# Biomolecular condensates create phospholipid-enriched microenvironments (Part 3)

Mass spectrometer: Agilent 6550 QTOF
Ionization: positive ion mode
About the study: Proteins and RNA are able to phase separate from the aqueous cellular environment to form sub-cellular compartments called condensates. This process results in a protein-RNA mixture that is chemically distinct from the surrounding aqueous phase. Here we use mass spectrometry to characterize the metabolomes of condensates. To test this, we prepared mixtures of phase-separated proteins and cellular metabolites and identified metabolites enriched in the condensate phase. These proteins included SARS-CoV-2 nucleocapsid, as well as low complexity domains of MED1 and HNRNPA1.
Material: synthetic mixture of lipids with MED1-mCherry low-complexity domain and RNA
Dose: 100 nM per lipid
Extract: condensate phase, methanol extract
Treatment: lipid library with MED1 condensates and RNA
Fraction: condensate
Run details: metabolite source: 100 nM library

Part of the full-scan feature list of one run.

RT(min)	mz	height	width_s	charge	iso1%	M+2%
0.59	308.117	4.5e5	6	1	18	-
0.59	346.010	4.4e5	3	-	-	-
0.59	251.237	2.9e5	28	1	19	-
0.59	420.332	1.9e5	41	1	25	-
0.59	237.221	1.6e5	27	-	-	-
0.59	317.056	1.4e5	4	-	-	-
0.59	674.463	1.2e5	3	-	-	-
0.59	338.342	1.1e5	5	-	-	-
0.59	225.149	9.6e4	42	-	-	-
0.59	149.023	9.0e4	43	-	-	-
0.59	291.266	8.9e4	41	-	-	-
0.59	277.252	8.8e4	21	-	-	-
0.59	263.236	8.5e4	40	-	-	-
0.59	249.221	6.2e4	25	-	-	-
0.59	265.253	5.6e4	7	-	-	-
0.60	321.130	4.6e5	20	1	13	-
0.60	638.101	3.2e5	6	1	26	-
0.60	311.186	1.9e5	19	-	-	-
0.60	419.088	1.3e5	14	1	21	-
0.60	223.206	1.3e5	40	-	-	-
0.60	249.108	8.7e4	9	-	-	-
0.60	609.147	7.7e4	10	-	-	-
0.62	315.081	5.2e5	17	1	12	-
0.62	930.192	2.8e5	18	1	36	11
0.62	229.097	6.0e4	13	-	-	-
0.64	293.100	2.2e7	36	-	-	-
0.64	201.103	1.8e5	15	1	19	-
0.64	901.238	8.9e4	16	1	36	-
0.72	293.175	3.3e6	41	-	-	-
0.72	160.060	2.3e5	29	-	-	-
0.72	132.066	7.0e4	30	-	-	-
0.72	295.184	6.3e4	16	-	-	-
0.74	371.076	1.5e5	16	-	-	-
0.74	89.071	6.1e4	24	-	-	-
0.77	331.054	1.2e5	18	-	-	-
0.79	294.102	3.6e6	30	1	17	2
0.79	235.093	1.6e5	18	-	-	-
0.79	292.114	7.0e4	18	-	-	-
0.80	189.087	2.1e5	12	-	-	-
0.80	187.072	9.7e4	13	-	-	-
0.80	159.077	7.3e4	15	-	-	-
0.80	131.082	6.3e4	14	-	-	-
0.80	247.093	6.3e4	24	-	-	-
0.85	773.587	2.1e5	14	1	61	18
0.85	260.166	9.5e4	41	-	-	-
0.97	491.292	3.0e5	13	1	32	-
0.97	335.011	9.1e4	14	-	-	-
0.97	312.212	5.5e4	10	-	-	-
1.00	440.268	8.1e4	12	1	24	-
1.05	674.463	1.6e5	21	1	43	-
1.07	492.321	9.0e4	19	1	30	-
1.12	415.212	1.1e5	41	1	26	-
1.12	475.298	9.5e4	19	1	34	-
1.12	60.044	8.6e4	43	-	-	-
1.12	793.633	7.6e4	21	1	31	-
1.12	312.212	5.9e4	5	-	-	-
1.15	255.195	5.8e4	42	-	-	-
1.15	297.242	5.4e4	41	-	-	-
1.17	292.191	1.2e5	25	-	-	-
1.17	165.054	6.5e4	25	-	-	-
1.18	792.629	1.3e5	21	-	-	-
1.18	312.205	6.3e4	7	-	-	-
1.18	353.233	6.0e4	42	-	-	-
1.18	241.216	5.8e4	42	1	24	-
1.18	241.181	5.4e4	41	-	-	-
1.20	310.202	1.0e6	41	-	-	-
1.20	237.113	8.1e5	42	1	15	-
1.20	315.080	5.7e5	17	1	11	3
1.20	294.206	5.5e5	42	-	-	-
1.20	294.178	5.1e5	42	-	-	-
1.20	311.195	2.7e5	8	-	-	-
1.20	325.201	2.2e5	42	1	25	6
1.20	221.117	1.7e5	42	1	17	-
1.20	220.170	1.3e5	41	1	20	-
1.20	266.212	1.2e5	41	-	-	-
1.20	295.205	1.1e5	23	-	-	-
1.20	238.144	1.0e5	27	-	-	-
1.20	351.227	9.9e4	12	1	25	-
1.20	209.117	9.8e4	42	-	-	-
1.20	277.181	9.5e4	41	1	27	-
1.20	354.229	9.1e4	25	1	24	-
1.20	321.315	8.7e4	41	1	28	-
1.20	269.247	6.7e4	42	1	27	-
1.20	335.331	6.7e4	41	-	-	-
1.20	219.138	6.7e4	18	-	-	-
1.20	154.086	5.9e4	19	-	-	-
1.20	269.211	5.8e4	42	1	23	-
1.20	391.284	5.8e4	41	1	28	-
1.20	276.195	5.7e4	19	-	-	-
1.20	255.232	5.5e4	42	1	25	-
1.22	250.987	1.1e5	10	-	-	-
1.22	565.275	1.0e5	13	1	40	-
1.22	59.059	6.6e4	12	-	-	-
1.23	504.325	1.8e6	10	1	29	5
1.23	487.298	3.3e5	11	1	30	5
1.23	545.350	1.2e5	12	1	40	-
1.27	869.375	3.3e6	7	1	58	17
1.27	714.589	1.0e6	7	1	45	11
1.27	700.573	5.8e5	7	1	44	11
1.27	728.603	1.8e5	5	1	45	12
1.27	927.427	1.1e5	4	1	60	-
1.27	901.346	8.9e4	5	-	-	-
1.27	944.740	6.6e4	6	1	58	-
1.27	1056.828	5.4e4	6	1	65	-
1.28	686.558	1.0e6	8	1	44	11
1.28	658.526	3.7e5	9	1	40	10
1.28	672.542	3.4e5	8	1	42	10
1.28	801.553	1.5e5	9	1	51	17
1.28	644.509	7.5e4	9	1	38	-
1.30	902.395	2.3e5	9	1	58	18
1.32	663.455	6.3e6	7	1	46	10
1.32	680.481	4.0e5	7	1	44	12
1.32	1342.926	1.4e5	5	1	93	44
1.32	721.507	9.7e4	9	1	52	15
1.33	885.370	8.0e5	9	1	59	18
1.33	623.387	2.0e5	6	1	41	11
1.33	586.438	5.8e4	6	1	41	17
1.35	654.333	1.5e5	6	1	37	9
1.35	487.334	7.4e4	5	1	36	-
1.35	637.306	6.2e4	6	1	37	-
1.35	399.311	6.2e4	7	1	30	-
1.37	473.318	2.3e5	5	1	36	-
1.37	1177.459	1.2e5	12	1	67	27
1.37	391.285	8.7e4	5	-	-	-
1.38	369.126	1.5e6	4	1	22	-
1.40	452.323	5.1e5	5	1	22	-
1.40	502.317	4.7e5	5	1	30	-
1.40	485.291	4.3e5	5	1	30	-
1.40	392.255	3.6e5	5	-	-	-
1.40	1000.788	6.6e4	5	-	-	-
1.42	366.373	1.4e5	10	1	25	-
1.43	421.318	5.4e4	9	-	-	-
1.45	393.288	2.0e7	11	1	28	3
1.45	376.260	8.7e6	10	1	21	3
1.45	751.513	1.7e6	7	1	44	12
1.45	768.539	4.5e5	7	1	46	12
1.45	434.313	2.8e5	6	1	26	-
1.45	244.190	2.8e5	10	-	-	-
1.45	398.241	2.0e5	8	1	32	-
1.45	773.493	1.4e5	6	1	43	-
1.45	198.184	7.2e4	11	-	-	-
1.45	696.234	5.7e4	10	-	-	-
1.47	338.342	8.9e6	13	1	22	3
1.47	675.677	9.2e5	13	1	50	13
1.47	226.180	7.2e5	10	1	16	-
1.47	209.154	9.9e4	12	-	-	-
1.48	310.310	3.6e5	11	1	20	-
1.48	647.644	7.1e4	11	1	48	-
1.50	352.320	5.9e5	9	1	25	-
1.50	354.335	2.1e5	10	1	25	-
1.50	415.211	1.5e5	9	1	26	-
1.50	334.310	1.2e5	14	1	27	-
1.50	432.238	5.8e4	7	-	-	-
1.51	336.326	8.8e5	9	1	23	-
1.51	387.189	7.9e4	7	-	-	-
1.53	368.315	1.2e5	10	1	25	-
1.53	366.300	6.4e4	12	1	22	-
1.55	414.320	2.8e5	6	1	26	-
1.55	294.204	2.6e5	5	-	-	-
1.55	448.362	1.3e5	4	1	28	-
1.55	370.330	1.2e5	8	1	25	-
1.55	266.210	8.8e4	6	-	-	-
1.55	308.293	6.8e4	10	-	-	-
1.55	422.382	6.0e4	7	-	-	-
1.56	394.352	5.8e5	6	1	20	4
1.56	377.325	1.9e5	6	1	21	-
1.56	350.307	1.2e5	6	-	-	-
1.56	508.456	7.2e4	5	-	-	-
1.56	372.346	7.0e4	7	-	-	-
1.56	296.257	6.6e4	7	-	-	-
1.58	458.348	1.5e6	5	1	25	4
1.58	492.389	1.4e5	4	1	28	-
1.58	380.337	8.0e4	6	1	26	-
1.58	472.364	6.8e4	5	1	32	-
1.60	466.410	1.6e5	5	1	32	-
1.61	438.380	1.6e6	5	1	24	4
1.61	228.196	7.5e5	8	1	15	-
1.61	552.484	1.5e5	5	1	33	-
1.61	536.416	1.0e5	4	-	-	-
1.61	420.332	9.7e4	6	-	-	-
1.61	452.394	8.9e4	5	1	25	-
1.61	386.326	5.9e4	11	1	28	-
1.63	293.174	6.8e5	12	1	16	-
1.63	424.363	2.5e5	4	1	27	7
1.63	279.093	2.3e5	5	1	19	-
1.63	516.390	1.2e5	4	1	31	-
1.63	311.203	6.9e4	6	-	-	-
1.63	214.180	6.8e4	7	-	-	-
1.63	471.379	5.4e4	5	-	-	-
1.65	502.375	2.3e6	5	1	29	5
1.65	510.437	2.0e5	4	1	30	-
1.65	524.452	7.3e4	4	-	-	-
1.65	488.359	6.0e4	4	-	-	-
1.65	608.473	5.5e4	4	-	-	-
1.66	482.406	1.8e6	4	1	26	5
1.66	181.026	9.1e5	4	-	-	-
1.66	198.052	2.9e5	4	-	-	-
1.66	518.361	2.8e5	4	1	30	-
1.66	596.510	2.2e5	4	-	-	-
1.66	496.421	9.7e4	5	-	-	-
1.66	239.079	7.3e4	4	-	-	-
1.66	926.689	6.2e4	4	2	92	-
1.66	955.711	5.9e4	4	-	-	-
1.66	984.731	5.9e4	3	-	-	-
1.66	868.647	5.9e4	4	-	-	-
1.66	897.668	5.8e4	4	-	-	-
1.66	1013.753	5.6e4	3	-	-	-
1.68	546.401	2.0e6	4	1	31	6
1.68	468.390	2.8e5	4	-	-	-
1.68	554.463	1.4e5	4	-	-	-
1.68	560.416	9.5e4	4	-	-	-
1.68	540.446	7.5e4	4	-	-	-
1.68	437.374	6.0e4	4	-	-	-
1.68	781.584	5.4e4	3	-	-	-
1.70	526.432	1.4e6	4	1	29	-
1.70	590.427	1.3e6	4	1	34	-
1.70	570.458	1.2e6	4	1	32	-
1.70	343.259	1.2e6	4	1	21	-
1.70	634.454	6.7e5	3	1	36	-
1.70	684.563	2.6e5	3	-	-	-
1.70	512.416	2.3e5	4	-	-	-
1.70	728.590	2.2e5	3	-	-	-
1.70	640.536	1.9e5	4	-	-	-
1.70	556.442	1.7e5	3	-	-	-
1.70	371.290	8.2e4	3	-	-	-
1.70	154.086	8.1e4	41	-	-	-
1.70	584.473	6.4e4	3	-	-	-
1.71	614.485	6.6e5	5	1	34	8
1.71	257.222	1.7e5	4	-	-	-
1.71	603.535	1.5e5	9	1	44	-
1.71	577.519	1.3e5	11	1	35	-
1.71	575.503	1.2e5	6	1	43	-
1.71	549.488	1.1e5	8	-	-	-
1.71	700.562	8.2e4	4	1	39	-
1.71	220.169	5.8e4	16	1	22	-
1.73	329.244	8.0e4	5	-	-	-
1.75	315.081	4.9e6	46	1	10	2
1.75	678.479	3.2e5	5	1	37	10
1.75	331.054	3.0e5	23	1	13	10
1.75	772.615	1.7e5	5	1	50	13
1.75	600.468	9.8e4	5	1	33	-
1.75	59.059	8.9e4	47	-	-	-
1.78	658.511	5.5e5	6	1	37	8
1.78	744.584	9.0e4	5	1	44	-
1.80	722.506	2.2e5	5	1	39	-
1.80	644.495	8.3e4	5	-	-	-
1.81	816.641	1.9e5	5	1	48	13
1.85	702.537	2.6e5	7	1	36	9
1.85	202.043	1.3e5	5	-	-	-
1.90	860.667	8.0e4	12	1	48	15
1.90	766.534	5.8e4	10	1	46	-
1.91	307.114	7.1e4	23	1	17	-
1.91	60.043	6.8e4	36	-	-	-
1.96	232.054	3.3e5	5	1	14	-
1.96	294.178	3.0e5	20	-	-	-
1.96	221.117	1.2e5	18	1	18	-
1.96	277.182	6.3e4	23	-	-	-
1.96	238.143	5.7e4	33	-	-	-
1.96	321.315	5.6e4	18	1	26	-
1.98	237.112	4.8e5	18	1	15	-
1.98	308.207	1.6e5	17	1	24	-
1.98	325.201	1.2e5	26	1	30	8
1.98	291.181	7.1e4	20	-	-	-
1.98	209.117	6.6e4	22	-	-	-
2.00	310.202	5.1e5	34	-	-	-
2.03	746.562	9.5e4	17	1	42	11
2.03	351.227	7.0e4	43	-	-	-
2.03	292.190	6.9e4	67	-	-	-
2.06	311.191	1.7e5	51	-	-	-
2.06	230.175	6.0e4	29	-	-	-
2.06	381.986	5.9e4	43	1	16	40
2.09	212.164	8.0e4	29	-	-	-
2.09	266.211	7.8e4	18	-	-	-
2.11	792.627	1.1e5	53	1	56	18
2.13	146.081	2.1e5	14	1	9	-
2.33	250.987	2.0e5	48	-	-	-
2.39	208.170	2.0e5	13	1	17	-
2.39	276.269	9.5e4	11	1	21	-
2.41	248.237	1.6e5	7	1	19	-
2.41	378.239	1.0e5	6	1	26	-
2.41	262.253	8.6e4	10	-	-	-
2.41	196.169	5.5e4	13	1	18	-
2.42	326.379	3.6e5	7	1	24	3
2.42	234.221	9.8e4	8	1	20	-
2.44	360.363	8.3e5	6	1	27	3
2.44	220.206	1.3e5	8	1	19	-
2.44	396.420	6.5e4	4	1	31	-
2.46	332.331	2.2e5	6	1	27	-
2.46	368.389	9.3e4	5	1	26	-
2.48	792.576	1.9e5	10	1	46	15
2.48	575.504	1.8e5	14	1	41	-
2.48	549.488	1.7e5	14	1	38	-
2.48	590.207	1.3e5	7	1	34	6
2.48	312.326	1.3e5	6	1	24	-
2.48	766.557	1.2e5	11	1	42	11
2.48	340.357	1.2e5	5	1	25	-
2.48	466.176	1.1e5	8	1	23	-
2.48	168.011	1.1e5	13	1	9	-
2.48	573.181	1.1e5	7	1	32	21
2.48	206.102	9.4e4	17	1	13	-
2.48	764.544	7.4e4	9	1	44	-
2.48	775.550	7.1e4	13	1	51	14
2.48	449.150	6.9e4	9	-	-	-
2.48	206.190	6.9e4	8	1	17	-
2.49	603.536	4.0e5	14	1	44	10
2.49	577.520	3.9e5	13	1	38	8
2.49	284.295	1.1e5	6	1	22	-
2.49	242.284	1.0e5	5	-	-	-
2.49	134.081	7.9e4	14	-	-	-
2.49	551.503	6.7e4	14	1	40	-
2.49	192.175	5.9e4	7	1	17	-
2.51	256.264	5.4e4	5	-	-	-
2.52	219.175	2.6e5	5	-	-	-
2.52	266.212	2.4e5	5	1	19	-
2.52	262.180	2.1e5	6	1	21	-
2.52	288.290	5.7e4	5	-	-	-
2.54	279.208	1.2e6	4	1	17	-
2.54	516.209	1.4e5	15	1	30	12
2.56	244.205	1.0e5	4	-	-	-
2.56	254.175	5.9e4	6	-	-	-
2.57	277.192	4.8e6	4	1	16	-
2.57	295.204	9.4e4	9	1	17	-
2.57	282.207	9.2e4	5	-	-	-
2.57	130.159	8.3e4	5	-	-	-
2.57	275.175	6.3e4	5	-	-	-
2.59	170.118	1.8e5	7	1	13	-
2.59	198.149	6.9e4	6	-	-	-
2.62	235.180	8.3e4	6	-	-	-
2.62	674.463	7.0e4	53	1	47	-
2.66	331.259	3.4e5	4	1	19	-
2.66	164.037	1.4e5	11	-	-	-
2.66	100.039	1.1e5	11	-	-	-
2.71	293.100	1.8e7	23	1	13	2
2.71	160.061	1.5e5	22	-	-	-
2.71	159.078	5.9e4	18	-	-	-
2.71	132.066	5.4e4	24	-	-	-
2.72	293.174	2.3e6	21	1	15	-
2.72	187.072	9.6e4	17	-	-	-
2.72	144.065	9.1e4	20	-	-	-
2.72	371.076	8.8e4	20	-	-	-
2.72	930.191	6.8e4	152	-	-	-
2.72	162.076	5.6e4	15	-	-	-
2.74	294.206	2.7e5	32	-	-	-
2.74	307.115	1.1e5	22	-	-	-
2.76	237.113	4.7e5	20	1	15	-
2.76	321.130	1.1e5	20	-	-	-
2.76	251.238	7.2e4	20	-	-	-
2.76	860.667	6.1e4	17	1	47	-
2.77	176.092	1.9e5	14	1	11	-
2.77	192.087	1.6e5	14	-	-	-
2.77	158.082	1.2e5	15	-	-	-
2.82	174.077	1.5e5	15	-	-	-
2.84	195.124	3.7e5	12	1	10	-
2.85	420.333	5.6e4	191	-	-	-
2.89	259.131	7.4e4	10	-	-	-
2.99	293.172	1.8e6	372	-	-	-
3.00	790.590	7.4e4	30	1	44	-
3.00	251.245	5.9e4	20	-	-	-
3.02	307.117	9.0e4	81	-	-	-
3.07	139.059	8.1e4	14	-	-	-
3.07	259.139	7.8e4	17	-	-	-
3.07	904.693	6.1e4	23	1	53	-
3.15	235.102	1.6e5	13	-	-	-
3.15	159.086	6.5e4	12	-	-	-
3.17	189.096	2.3e5	12	-	-	-
3.17	277.199	2.2e5	20	1	19	-
3.19	279.215	5.8e4	20	-	-	-
3.22	131.089	5.5e4	16	-	-	-
3.25	160.069	1.5e5	16	-	-	-
3.30	294.179	2.1e5	12	-	-	-
3.32	239.152	5.1e5	15	1	12	-
3.32	256.178	1.5e5	15	1	17	-
3.32	245.115	7.3e4	10	-	-	-
3.37	834.616	5.7e4	33	1	45	-
3.48	250.130	7.3e4	18	-	-	-
3.50	948.720	5.7e4	26	1	54	-
3.58	294.209	1.5e5	4	-	-	-
3.67	266.212	5.7e4	124	-	-	-
3.71	159.077	8.1e4	232	-	-	-
3.80	227.176	1.4e5	22	1	16	-
3.86	300.203	6.9e5	19	1	15	-
3.86	283.176	4.3e5	19	1	15	-
3.90	131.082	6.8e4	125	-	-	-
3.91	187.072	1.2e5	315	-	-	-
3.91	247.093	5.7e4	275	-	-	-
3.95	189.087	2.9e5	276	1	9	-
4.34	294.209	1.5e5	4	-	-	-
4.43	208.119	1.1e5	16	-	-	-
4.56	327.202	1.5e5	21	1	17	-
4.59	344.229	8.7e5	21	1	16	-
4.72	196.064	1.1e5	17	-	-	-
4.91	294.209	1.5e5	8	-	-	-
4.92	265.140	9.4e4	18	-	-	-
5.12	294.209	1.4e5	16	-	-	-
5.29	744.554	7.5e4	25	1	45	-
5.32	388.255	5.4e5	18	1	19	4
5.34	716.523	1.1e5	24	1	41	-
5.39	294.204	1.4e5	9	-	-	-
5.40	718.537	7.1e4	23	1	41	-
5.45	690.507	1.1e5	20	1	43	-
